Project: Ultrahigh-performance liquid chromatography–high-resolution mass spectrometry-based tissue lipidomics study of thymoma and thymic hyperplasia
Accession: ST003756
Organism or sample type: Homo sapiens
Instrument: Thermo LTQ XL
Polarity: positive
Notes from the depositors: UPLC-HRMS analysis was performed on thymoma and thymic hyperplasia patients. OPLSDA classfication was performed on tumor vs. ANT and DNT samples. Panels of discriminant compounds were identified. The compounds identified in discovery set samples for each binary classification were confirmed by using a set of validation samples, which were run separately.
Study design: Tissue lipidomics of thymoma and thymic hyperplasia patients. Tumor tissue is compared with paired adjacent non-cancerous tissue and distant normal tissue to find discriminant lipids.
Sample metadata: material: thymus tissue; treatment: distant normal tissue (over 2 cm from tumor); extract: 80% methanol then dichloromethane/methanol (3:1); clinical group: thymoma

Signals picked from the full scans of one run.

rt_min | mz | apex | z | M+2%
15.42 | 942.810 | 7.2e4 | 1 | -
15.42 | 647.556 | 1.8e4 | 1 | -
15.42 | 918.799 | 9.7e3 | - | -
15.42 | 668.616 | 6.3e3 | 1 | -
15.42 | 607.566 | 5.0e3 | - | -
15.42 | 429.359 | 3.7e3 | - | -
15.42 | 129.101 | 3.1e3 | - | -
15.42 | 223.075 | 2.9e3 | - | -
15.42 | 239.149 | 2.7e3 | - | -
15.42 | 120.065 | 2.7e3 | - | -
15.43 | 888.763 | 5.9e4 | 1 | -
15.43 | 946.803 | 6.4e3 | 1 | -
15.43 | 920.787 | 6.0e3 | 1 | -
15.43 | 918.771 | 5.0e3 | - | -
15.43 | 892.756 | 4.0e3 | 1 | -
15.43 | 775.661 | 3.7e3 | - | -
15.43 | 892.779 | 3.7e3 | - | -
15.43 | 261.065 | 2.6e3 | - | -
15.43 | 763.525 | 2.6e3 | - | -
15.43 | 566.548 | 2.5e3 | - | -
15.45 | 715.584 | 1.1e4 | - | -
15.45 | 196.801 | 9.0e3 | - | -
15.45 | 608.631 | 4.8e3 | - | -
15.45 | 984.819 | 4.5e3 | 1 | -
15.45 | 919.734 | 4.3e3 | - | -
15.45 | 663.531 | 3.8e3 | - | -
15.45 | 314.268 | 3.6e3 | - | -
15.45 | 130.122 | 3.2e3 | - | -
15.45 | 687.554 | 3.1e3 | - | -
15.45 | 710.516 | 3.1e3 | - | -
15.47 | 712.643 | 4.8e4 | 1 | -
15.47 | 940.794 | 3.3e4 | 1 | -
15.47 | 862.747 | 1.9e4 | - | -
15.47 | 136.061 | 1.0e4 | - | -
15.47 | 729.599 | 4.2e3 | - | -
15.49 | 684.612 | 4.7e4 | 1 | 9
15.49 | 748.644 | 3.7e3 | - | -
15.49 | 964.796 | 3.7e3 | - | -
15.49 | 429.363 | 3.6e3 | - | -
15.49 | 312.361 | 3.0e3 | - | -
15.50 | 634.648 | 6.9e4 | 1 | 5
15.50 | 874.321 | 1.4e4 | 1 | 69
15.50 | 679.705 | 1.1e4 | 1 | -
15.50 | 838.747 | 7.4e3 | - | -
15.50 | 810.716 | 3.8e3 | - | -
15.50 | 638.643 | 3.2e3 | - | -
15.50 | 966.061 | 2.8e3 | - | -
15.52 | 886.747 | 2.2e4 | 1 | -
15.52 | 966.811 | 5.6e3 | - | -
15.52 | 121.119 | 5.5e3 | - | -
15.52 | 191.085 | 4.8e3 | - | -
15.52 | 774.657 | 4.7e3 | - | -
15.52 | 636.664 | 3.6e3 | - | -
15.52 | 280.263 | 2.8e3 | - | -
15.54 | 912.762 | 2.3e4 | 1 | -
15.54 | 833.841 | 6.4e3 | - | -
15.54 | 978.228 | 3.1e3 | - | -
15.54 | 618.278 | 2.7e3 | - | -
15.55 | 741.598 | 3.7e3 | - | -
15.55 | 139.050 | 3.2e3 | - | -
15.59 | 1032.285 | 2.0e4 | 1 | 43
15.59 | 1031.285 | 1.9e4 | - | -
15.59 | 982.247 | 9.9e3 | - | -
15.59 | 836.731 | 9.0e3 | 1 | -
15.59 | 1023.298 | 7.4e3 | 1 | -
15.59 | 1022.300 | 6.7e3 | - | -
15.59 | 198.692 | 5.6e3 | - | -
15.59 | 648.663 | 5.5e3 | 1 | -
15.59 | 1021.300 | 5.3e3 | - | -
15.59 | 1036.338 | 4.8e3 | 1 | -
15.59 | 112.036 | 4.7e3 | - | -
15.59 | 158.117 | 4.1e3 | - | -
15.59 | 429.344 | 3.7e3 | - | -
15.59 | 866.762 | 3.4e3 | - | -
15.59 | 245.072 | 2.9e3 | - | -
15.61 | 788.674 | 4.4e4 | 1 | -
15.61 | 790.690 | 4.1e4 | 1 | 13
15.61 | 843.726 | 1.4e4 | - | -
15.61 | 844.732 | 1.2e4 | 1 | -
15.61 | 880.758 | 8.5e3 | - | -
15.61 | 228.990 | 5.2e3 | - | -
15.61 | 794.752 | 4.9e3 | - | -
15.61 | 928.792 | 4.6e3 | 1 | -
15.61 | 797.704 | 4.3e3 | - | -
15.61 | 903.781 | 4.0e3 | - | -
15.61 | 432.236 | 3.7e3 | - | -
15.61 | 986.835 | 3.6e3 | - | -
15.61 | 676.658 | 3.6e3 | - | -
15.61 | 623.614 | 3.2e3 | - | -
15.61 | 203.052 | 2.9e3 | - | -
15.62 | 699.594 | 4.7e4 | 1 | 10
15.62 | 816.705 | 4.1e4 | 1 | 8
15.62 | 744.651 | 3.9e4 | 1 | 8
15.62 | 762.658 | 3.5e4 | 1 | -
15.62 | 695.700 | 1.6e4 | 1 | -
15.62 | 911.727 | 5.6e3 | 1 | -
15.62 | 893.718 | 4.4e3 | 1 | -
15.62 | 560.574 | 4.1e3 | - | -
15.62 | 825.734 | 3.9e3 | - | -
15.64 | 934.805 | 7.0e4 | 1 | 14
15.64 | 906.774 | 5.5e4 | 1 | 20
15.64 | 137.045 | 2.6e4 | - | -
15.64 | 196.802 | 1.0e4 | - | -
15.64 | 622.647 | 8.2e3 | - | -
15.64 | 198.690 | 6.4e3 | - | -
15.64 | 937.744 | 5.5e3 | 1 | -
15.64 | 117.102 | 3.0e3 | - | -
15.64 | 672.624 | 2.7e3 | - | -
15.66 | 960.820 | 4.7e4 | 1 | -
15.66 | 850.747 | 6.9e3 | 1 | -
15.66 | 902.778 | 5.8e3 | - | -
15.66 | 881.759 | 5.7e3 | - | -
15.67 | 932.789 | 5.3e4 | - | -
15.67 | 864.762 | 2.5e4 | 1 | -
15.67 | 824.731 | 7.0e3 | - | -
15.67 | 830.661 | 4.1e3 | - | -
15.67 | 682.632 | 2.7e3 | - | -
15.67 | 402.393 | 2.6e3 | - | -
15.67 | 143.081 | 2.6e3 | - | -
15.69 | 814.689 | 2.2e4 | - | -
15.69 | 842.721 | 1.8e4 | - | -
15.69 | 698.627 | 1.1e4 | 1 | -
15.69 | 839.750 | 4.3e3 | - | -
15.69 | 852.762 | 3.9e3 | - | -
15.69 | 832.701 | 3.1e3 | - | -
15.71 | 752.674 | 1.9e4 | - | -
15.71 | 724.642 | 1.8e4 | 1 | -
15.71 | 876.762 | 6.6e3 | - | -
15.71 | 855.736 | 4.1e3 | 1 | -
15.71 | 130.122 | 3.0e3 | - | -
15.72 | 760.859 | 5.9e3 | 1 | -
15.72 | 970.840 | 4.5e3 | - | -
15.72 | 921.811 | 3.3e3 | - | -
15.72 | 754.678 | 3.1e3 | - | -
15.72 | 301.140 | 2.9e3 | - | -
15.72 | 114.054 | 2.8e3 | - | -
15.74 | 944.825 | 6.3e4 | 1 | 15
15.74 | 894.797 | 4.3e3 | - | -
15.74 | 652.658 | 4.1e3 | - | -
15.74 | 116.081 | 3.9e3 | - | -
15.74 | 101.868 | 3.8e3 | - | -
15.74 | 933.827 | 3.7e3 | - | -
15.74 | 654.674 | 2.9e3 | - | -
15.76 | 588.606 | 8.3e3 | - | -
15.76 | 114.065 | 8.2e3 | - | -
15.76 | 665.689 | 4.9e3 | - | -
15.76 | 650.678 | 4.4e3 | - | -
15.76 | 877.765 | 4.2e3 | - | -
15.76 | 922.752 | 3.1e3 | - | -
15.78 | 324.216 | 6.9e4 | 1 | -
15.78 | 750.658 | 2.1e4 | 1 | -
15.78 | 895.735 | 6.3e3 | 1 | -
15.78 | 841.708 | 6.1e3 | - | -
15.78 | 879.780 | 5.6e3 | - | -
15.78 | 146.081 | 3.3e3 | - | -
15.78 | 987.840 | 3.1e3 | - | -
15.79 | 904.793 | 8.8e3 | 1 | -
15.79 | 664.657 | 5.9e3 | 1 | -
15.79 | 930.809 | 5.3e3 | 1 | -
15.79 | 971.843 | 2.8e3 | - | -
15.79 | 146.173 | 2.7e3 | - | -
15.81 | 868.736 | 9.1e3 | 1 | -
15.81 | 968.825 | 6.2e3 | 1 | -
15.81 | 696.684 | 4.4e3 | - | -
15.81 | 948.819 | 4.3e3 | 1 | -
15.81 | 853.767 | 3.4e3 | - | -
15.81 | 224.956 | 3.2e3 | - | -
15.81 | 157.133 | 2.7e3 | - | -
15.83 | 802.689 | 9.9e3 | 1 | -
15.83 | 828.688 | 3.3e3 | - | -
15.83 | 275.277 | 2.5e3 | - | -
15.85 | 171.149 | 4.8e4 | - | -
15.85 | 948.339 | 2.4e4 | 1 | 57
15.85 | 776.673 | 1.4e4 | - | -
15.85 | 840.705 | 1.1e4 | - | -
15.85 | 866.720 | 8.5e3 | 1 | -
15.86 | 892.737 | 3.4e4 | 1 | -
15.86 | 920.767 | 2.9e4 | 1 | 16
15.86 | 102.258 | 1.6e4 | - | -
15.86 | 102.369 | 1.2e4 | - | -
15.86 | 144.065 | 9.0e3 | - | -
15.86 | 878.778 | 8.0e3 | - | -
15.86 | 636.663 | 4.7e3 | 1 | -
15.86 | 794.750 | 4.1e3 | - | -
15.86 | 694.669 | 2.7e3 | - | -
15.86 | 854.703 | 2.5e3 | - | -
15.88 | 866.778 | 1.8e4 | 1 | 19
15.88 | 124.039 | 5.0e3 | - | -
15.88 | 198.692 | 4.1e3 | - | -
15.88 | 896.812 | 3.9e3 | - | -
15.88 | 316.963 | 2.6e3 | - | -
15.90 | 117.146 | 6.6e4 | - | -
15.90 | 117.257 | 6.3e4 | 3 | -
15.90 | 117.368 | 6.3e4 | - | -
15.90 | 117.479 | 3.4e4 | - | -
15.90 | 947.843 | 1.7e4 | - | -
15.90 | 196.800 | 8.7e3 | - | -
15.90 | 1095.320 | 3.5e3 | - | -
15.90 | 1110.353 | 3.4e3 | - | -
15.90 | 429.354 | 3.4e3 | - | -
